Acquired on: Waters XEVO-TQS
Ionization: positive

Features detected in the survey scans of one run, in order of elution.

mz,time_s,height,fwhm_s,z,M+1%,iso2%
521.078,535,3.6e7,22,-,-,-
68.490,537,8.2e7,59,-,-,-
820.573,537,5.3e7,22,-,-,-
628.638,537,4.7e7,20,-,-,-
521.206,537,4.3e7,27,-,-,-
363.444,537,4.3e7,24,-,-,-
776.463,537,4.0e7,20,-,-,-
776.143,537,3.9e7,18,-,-,-
788.179,537,3.9e7,27,-,-,-
849.574,537,3.8e7,27,-,-,-
849.254,537,3.8e7,27,-,-,-
573.258,537,3.8e7,18,-,-,-
116.202,537,3.8e7,14,-,-,-
595.474,537,3.7e7,20,-,-,-
469.410,537,3.5e7,22,-,-,-
595.410,537,3.5e7,18,-,-,-
628.446,539,6.8e7,27,-,-,-
358.321,539,5.0e7,24,-,-,-
848.806,539,4.6e7,27,-,-,-
849.190,539,4.4e7,27,-,-,-
521.654,539,4.4e7,27,-,-,-
849.382,539,4.3e7,27,-,-,-
744.133,539,4.2e7,29,-,-,-
628.702,539,4.1e7,18,-,-,-
788.627,539,3.9e7,24,-,-,-
776.527,539,3.9e7,20,-,-,-
848.870,539,3.9e7,24,-,-,-
760.906,539,3.7e7,22,-,-,-
788.115,539,3.6e7,20,-,-,-
717.436,539,3.5e7,14,-,-,-
848.998,539,3.4e7,20,-,-,-
521.462,541,5.7e7,90,-,-,-
100.192,541,5.0e7,82,-,-,-
655.911,541,4.9e7,22,-,-,-
521.590,541,4.9e7,94,-,-,-
820.253,541,4.7e7,22,-,-,-
657.448,541,4.6e7,22,-,-,-
848.037,541,4.5e7,29,-,-,-
803.992,541,4.4e7,27,-,-,-
672.685,541,4.4e7,22,-,-,-
